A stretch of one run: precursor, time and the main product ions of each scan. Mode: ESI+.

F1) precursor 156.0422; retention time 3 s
minor (up to 5%): 73.938 / 74.938 / 108.959 / 114.966 / 122.992 / 130.072 / 132.959 / 132.978
moderate (5 to 25%): 74.097 / 90.948 / 115.964 / 130.063 / 133.975
major (over 25%): 72.938 / 113.964 / 131.974 / 156.042

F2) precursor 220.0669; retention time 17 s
minor (up to 5%): 82.945 / 86.994 / 160.034 / 178.065
moderate (5 to 25%): 62.982 / 80.948 / 87.977 / 104.993 / 160.054 / 162.050 / 203.039
major (over 25%): 159.050 / 177.061 / 220.067

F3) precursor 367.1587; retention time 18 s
minor (up to 5%): 74.097 / 80.948 / 132.987 / 134.019 / 141.072 / 194.022
moderate (5 to 25%): 135.003 / 191.077
major (over 25%): 140.068 / 191.040

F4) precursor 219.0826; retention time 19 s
minor (up to 5%): 84.045 / 160.054 / 202.056
moderate (5 to 25%): 62.983 / 82.945 / 86.994 / 87.978 / 162.050 / 203.041
major (over 25%): 159.051 / 177.061 / 219.083

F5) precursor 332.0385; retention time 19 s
minor (up to 5%): 62.983 / 80.948 / 96.922 / 98.919 / 135.003 / 149.069 / 150.052 / 152.959 / 164.933 / 191.077 / 204.085 / 212.072 / 212.109 / 287.121
moderate (5 to 25%): 143.032 / 162.050 / 164.029 / 164.919 / 169.986 / 191.041 / 211.069 / 211.105 / 214.006 / 332.039
major (over 25%): 211.996

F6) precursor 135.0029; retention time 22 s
minor (up to 5%): 89.023 / 107.049 / 109.065 / 118.065
moderate (5 to 25%): 135.003
major (over 25%): 91.055 / 119.049

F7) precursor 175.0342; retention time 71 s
minor (up to 5%): 94.038 / 116.071 / 130.098
moderate (5 to 25%): 60.056 / 70.066 / 125.003 / 147.063 / 151.939 / 175.035
major (over 25%): 146.060

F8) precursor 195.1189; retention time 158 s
minor (up to 5%): 54.011
moderate (5 to 25%): 84.960 / 113.964 / 136.048
major (over 25%): 58.066 / 131.975 / 135.044 / 195.120

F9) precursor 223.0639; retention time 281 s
moderate (5 to 25%): 56.966 / 61.951 / 82.069 / 132.986 / 179.011
major (over 25%): 176.981 / 199.997 / 219.090 / 223.064

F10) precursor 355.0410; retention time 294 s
minor (up to 5%): 58.017 / 142.015 / 144.012 / 355.042
moderate (5 to 25%): 116.037 / 118.032
major (over 25%): 115.033 / 117.029 / 141.012 / 143.008

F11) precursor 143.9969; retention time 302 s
minor (up to 5%): 56.966 / 62.930 / 120.965 / 134.013
moderate (5 to 25%): 79.019 / 88.024 / 97.008 / 102.971 / 120.024 / 120.981 / 121.966
major (over 25%): 84.960 / 122.020

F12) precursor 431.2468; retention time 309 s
moderate (5 to 25%): 60.067 / 256.038 / 307.364 / 413.238 / 414.297
major (over 25%): 431.247

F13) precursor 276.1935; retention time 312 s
minor (up to 5%): 69.889 / 195.841
major (over 25%): 276.193

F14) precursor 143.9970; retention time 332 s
minor (up to 5%): 62.930 / 70.013 / 97.029 / 103.956 / 104.009 / 116.002 / 120.965 / 134.012 / 140.030
moderate (5 to 25%): 56.966 / 88.024 / 97.008 / 102.971 / 120.023 / 120.981
major (over 25%): 79.019 / 84.960 / 121.966 / 122.019

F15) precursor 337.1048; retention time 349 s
minor (up to 5%): 67.070 / 92.047 / 288.875
major (over 25%): 337.105

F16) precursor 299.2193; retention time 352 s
minor (up to 5%): 58.993 / 117.104
major (over 25%): 299.219

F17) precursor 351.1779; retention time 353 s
moderate (5 to 25%): 115.033 / 141.012 / 155.044
major (over 25%): 351.178

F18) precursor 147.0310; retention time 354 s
minor (up to 5%): 56.966 / 61.980 / 119.085
moderate (5 to 25%): 64.928 / 97.008 / 122.019 / 130.029 / 142.026 / 147.031
major (over 25%): 123.965 / 124.015

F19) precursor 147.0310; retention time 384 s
minor (up to 5%): 56.966 / 59.911 / 102.052 / 105.070 / 147.031
moderate (5 to 25%): 64.928 / 97.008 / 105.954 / 122.019 / 130.029 / 142.025
major (over 25%): 123.965 / 124.015

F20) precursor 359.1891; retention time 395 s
minor (up to 5%): 132.023 / 139.892 / 146.996 / 201.043 / 225.080 / 236.071 / 237.819 / 247.063
moderate (5 to 25%): 56.966 / 321.260 / 342.184
major (over 25%): 320.256 / 341.179 / 359.190

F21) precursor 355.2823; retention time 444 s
minor (up to 5%): 58.920
moderate (5 to 25%): 57.929 / 58.917 / 77.006 / 79.022 / 82.946 / 95.017 / 117.025 / 153.195 / 209.019
major (over 25%): 355.282

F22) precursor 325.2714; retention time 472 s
minor (up to 5%): 50.996 / 61.950 / 69.070 / 70.934 / 130.874
major (over 25%): 325.271

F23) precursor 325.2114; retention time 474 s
minor (up to 5%): 52.901 / 58.049
moderate (5 to 25%): 229.153
major (over 25%): 325.212

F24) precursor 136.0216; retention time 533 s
minor (up to 5%): 60.997 / 80.031 / 107.086
moderate (5 to 25%): 109.076
major (over 25%): 136.022

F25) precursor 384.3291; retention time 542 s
moderate (5 to 25%): 57.949 / 67.047 / 71.104 / 92.053 / 260.026
major (over 25%): 384.329

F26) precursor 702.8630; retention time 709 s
minor (up to 5%): 92.112 / 229.836 / 485.182 / 657.125
moderate (5 to 25%): 294.941 / 362.926
major (over 25%): 90.977 / 158.964 / 226.952

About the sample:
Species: Rattus norvegicus
Mass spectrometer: Q Exactive
Study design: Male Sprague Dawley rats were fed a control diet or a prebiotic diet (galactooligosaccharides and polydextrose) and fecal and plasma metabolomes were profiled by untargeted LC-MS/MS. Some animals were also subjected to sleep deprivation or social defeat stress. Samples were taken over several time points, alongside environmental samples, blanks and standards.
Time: time point 4
Material: blood plasma
Method: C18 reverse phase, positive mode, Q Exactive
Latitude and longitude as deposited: 42.06 N, 87.67 W
Strain: Sprague Dawley
Sleep: sleep deprivation
Extract: methanol-water methanol-water (4:1)
Treatment: prebiotic diet (GOS and polydextrose)
Title: ONR Primary - Stool and Plasma
Keywords: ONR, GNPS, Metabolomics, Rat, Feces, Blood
